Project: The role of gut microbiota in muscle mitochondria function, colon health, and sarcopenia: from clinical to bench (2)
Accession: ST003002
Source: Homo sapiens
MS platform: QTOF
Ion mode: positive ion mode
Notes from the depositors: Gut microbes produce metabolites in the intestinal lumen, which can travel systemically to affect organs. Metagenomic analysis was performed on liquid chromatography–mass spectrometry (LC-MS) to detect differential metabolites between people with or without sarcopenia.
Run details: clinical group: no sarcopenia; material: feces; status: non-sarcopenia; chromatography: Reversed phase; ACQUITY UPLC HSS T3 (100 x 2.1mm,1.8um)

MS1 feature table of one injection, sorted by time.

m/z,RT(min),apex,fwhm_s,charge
469.328,11.35,1.1e3,8,-
330.300,11.35,6.2e2,3,-
281.247,11.35,4.4e2,5,-
185.115,11.39,7.2e2,13,-
565.280,11.39,3.5e2,2,-
658.508,11.40,2.5e2,5,-
512.414,11.40,3.2e2,9,-
226.180,11.42,4.0e2,2,-
600.465,11.42,3.6e2,25,-
616.412,11.42,3.1e2,2,-
609.508,11.44,6.2e2,3,-
426.311,11.45,5.9e2,3,-
791.246,11.45,4.5e2,17,-
615.459,11.45,2.9e2,3,-
328.321,11.46,1.3e3,3,-
593.275,11.46,1.1e3,3,1
411.362,11.46,5.9e2,4,-
649.500,11.46,5.0e2,3,-
538.387,11.46,3.3e2,3,-
454.389,11.48,3.9e2,11,-
613.442,11.48,2.7e2,2,-
158.964,11.49,3.3e2,6,-
567.295,11.49,3.3e2,3,-
107.967,11.49,3.0e2,8,-
790.245,11.50,6.4e2,11,-
483.307,11.50,5.2e2,2,-
792.244,11.51,3.6e2,13,-
429.333,11.52,4.7e2,3,-
529.889,11.53,3.0e2,8,-
447.286,11.55,4.2e2,3,-
600.416,11.55,3.9e2,3,-
501.373,11.55,3.8e2,20,-
413.324,11.55,3.0e2,7,-
408.308,11.56,5.0e2,2,-
226.180,11.56,3.1e2,3,-
457.339,11.57,4.4e2,3,-
228.195,11.57,4.2e2,5,-
561.409,11.58,2.6e2,10,-
512.414,11.59,3.1e2,4,-
415.320,11.59,1.0e3,5,-
417.335,11.59,5.0e2,8,-
663.454,11.59,4.5e2,56,-
418.343,11.60,6.3e2,4,-
399.320,11.60,3.6e2,2,-
408.367,11.60,2.7e2,4,-
227.125,11.62,9.3e2,4,-
185.115,11.62,5.8e2,3,-
107.967,11.63,2.7e2,7,-
430.331,11.64,3.4e2,7,-
395.313,11.67,1.2e3,3,-
396.346,11.67,8.5e2,9,-
94.040,11.69,3.0e2,4,-
575.417,11.70,2.5e2,3,-
383.313,11.71,7.3e2,4,-
613.442,11.73,4.3e2,10,-
457.348,11.74,4.9e2,23,-
429.335,11.76,1.0e3,3,-
399.308,11.76,2.8e2,8,-
459.347,11.78,9.0e2,4,1
561.407,11.78,3.0e2,8,-
591.458,11.78,2.8e2,2,-
547.396,11.81,4.1e2,19,-
483.344,11.82,5.0e2,5,-
685.434,11.82,3.9e2,5,-
531.387,11.82,3.3e2,4,-
627.458,11.83,4.5e2,11,-
573.411,11.83,4.1e2,12,-
486.363,11.83,3.5e2,3,-
443.335,11.84,6.4e2,21,-
615.459,11.84,5.4e2,12,-
575.420,11.84,3.1e2,5,-
399.308,11.86,2.9e2,3,-
600.417,11.88,2.6e2,2,-
158.964,11.90,3.4e2,11,-
438.378,11.91,3.3e2,3,-
790.245,11.94,3.3e2,7,-
429.335,11.95,8.4e2,9,-
540.446,11.95,3.1e2,4,-
279.232,11.98,5.0e2,4,-
617.474,11.99,1.1e3,5,1
614.482,11.99,2.9e2,12,-
94.041,12.01,3.8e2,21,-
535.268,12.02,4.4e2,3,-
571.918,12.03,2.5e2,3,-
130.159,12.03,5.4e2,20,-
101.071,12.04,3.7e2,2,-
529.890,12.05,1.2e3,4,1
570.916,12.05,6.7e2,4,-
600.417,12.05,5.1e2,4,-
487.361,12.06,4.2e2,5,-
457.349,12.06,3.2e2,4,-
80.948,12.07,1.1e3,3,-
327.227,12.07,8.6e2,3,-
399.307,12.07,3.7e2,3,-
409.230,12.08,6.4e2,3,-
229.141,12.08,3.9e2,5,-
244.954,12.08,7.0e2,2,-
184.889,12.08,5.6e2,2,-
158.964,12.08,3.2e2,2,-
491.232,12.09,5.8e2,2,-
202.969,12.10,1.3e3,2,-
278.955,12.13,6.9e2,2,-
480.979,12.13,1.1e3,2,-
141.040,12.13,5.9e2,2,-
126.022,12.13,4.4e2,2,-
282.014,12.14,1.0e3,2,-
82.998,12.14,9.4e2,2,-
578.958,12.14,8.1e2,7,-
354.941,12.14,7.9e2,6,-
260.957,12.15,1.3e3,5,-
556.964,12.15,8.5e2,3,-
457.283,12.15,6.3e2,4,-
418.946,12.16,7.4e2,4,-
512.929,12.16,3.9e2,5,-
812.932,12.16,3.8e2,2,-
730.930,12.17,1.3e3,3,-
590.914,12.17,7.1e2,3,-
187.064,12.17,6.9e2,12,-
434.921,12.17,5.8e2,4,-
102.969,12.17,5.7e2,11,-
576.933,12.17,4.5e2,3,-
158.997,12.18,1.2e3,15,-
654.944,12.18,1.2e3,4,-
315.006,12.18,1.1e3,5,-
200.023,12.18,4.2e2,3,-
276.933,12.18,1.0e3,6,-
315.963,12.18,6.1e2,6,-
175.028,12.18,6.1e2,11,-
100.957,12.18,3.8e2,5,-
532.926,12.18,3.2e2,3,-
358.935,12.18,2.7e2,4,-
199.001,12.19,7.3e2,8,-
514.928,12.19,3.5e2,4,-
70.992,12.19,2.4e2,2,-
69.995,12.20,7.9e2,6,-
374.938,12.20,6.3e2,13,-
356.940,12.21,8.4e2,8,-
456.941,12.22,3.9e2,9,-
200.997,12.22,2.8e2,5,-
381.297,12.23,5.3e2,11,-
502.973,12.24,3.5e2,4,-
186.119,12.27,2.4e2,3,-
344.984,12.28,6.3e2,10,-
278.955,12.28,4.6e2,10,-
104.993,12.31,1.2e3,11,-
216.950,12.31,3.0e2,8,-
155.975,12.34,3.4e2,3,-
80.948,12.39,5.2e2,4,-
227.125,12.40,1.3e3,17,-
74.932,12.40,6.9e2,3,-
115.958,12.40,3.6e2,3,-
87.044,12.43,7.5e2,16,-
89.060,12.43,4.7e2,16,-
205.143,12.43,4.1e2,12,-
107.070,12.46,5.2e2,17,-
159.991,12.47,3.1e2,4,-
338.968,12.49,4.0e2,5,-
104.993,12.50,7.2e2,14,-
102.969,12.53,3.1e2,11,-
107.967,12.57,5.0e2,19,-
94.041,12.59,4.5e2,86,-
159.991,12.62,4.3e2,12,-
74.932,12.64,3.3e2,9,-
82.998,12.64,3.3e2,10,-
124.024,12.66,1.1e3,14,-
53.020,12.67,4.4e2,8,-
69.516,12.69,3.1e2,4,-
100.076,12.78,2.6e2,3,-
115.959,12.82,2.7e2,3,-
87.939,12.84,6.3e2,26,-
136.922,12.87,1.2e3,27,-
194.963,12.87,4.6e2,22,-
133.928,12.87,3.1e2,7,-
142.939,12.87,4.2e2,22,-
218.974,12.87,3.8e2,17,-
74.932,12.87,2.6e2,4,-
78.023,12.89,3.2e2,6,-
102.969,12.96,2.4e2,3,-
146.979,12.99,4.2e2,16,-
116.438,13.02,5.6e2,37,-
107.967,13.06,3.1e2,8,-
164.921,13.06,2.7e2,3,-
132.958,13.07,3.8e2,3,-
90.936,13.08,3.4e2,12,-
218.924,13.10,4.0e2,44,-
144.982,13.12,7.9e2,35,-
115.956,13.14,4.1e2,20,-
194.963,13.15,3.0e2,3,-
142.938,13.19,3.7e2,7,-
81.938,13.24,3.6e2,21,-
234.890,13.25,3.8e2,28,-
131.974,13.30,3.6e2,7,-
118.910,13.31,2.4e2,4,-
99.925,13.36,4.0e2,41,-
159.033,13.37,2.7e2,4,-
85.944,13.41,3.7e2,17,-
98.962,13.44,1.2e3,38,-
91.015,13.45,3.1e2,7,-
126.999,13.47,3.2e2,15,-
158.020,13.49,3.2e2,9,-
86.061,13.50,2.7e2,3,-
170.982,13.51,2.9e2,6,-
54.987,13.53,3.1e2,6,-
160.950,13.53,3.0e2,2,-
116.927,13.54,3.1e2,13,-
115.953,13.58,6.0e2,23,-
194.962,13.58,2.8e2,8,-
91.015,13.61,4.0e2,10,-
262.981,13.62,3.4e2,9,-
371.941,13.62,2.8e2,5,-
159.033,13.64,3.2e2,21,-
118.910,13.65,2.8e2,11,-
71.930,13.65,2.8e2,7,-
100.974,13.65,2.7e2,5,-
55.935,13.65,2.6e2,7,-
240.986,13.65,2.5e2,4,-
145.966,13.69,3.5e2,37,-
158.019,13.71,4.3e2,18,-
81.938,13.71,2.9e2,5,-
184.045,13.72,3.1e2,11,-
55.935,13.72,3.1e2,5,-
115.953,13.75,6.2e2,11,-
183.953,13.76,2.9e2,4,-
80.948,13.76,2.4e2,2,-
118.910,13.77,3.1e2,4,-
74.061,13.80,2.9e2,5,-
91.015,13.81,3.2e2,3,-
218.925,13.84,3.6e2,18,-
87.939,13.87,3.2e2,6,-
371.941,13.92,3.9e2,11,-
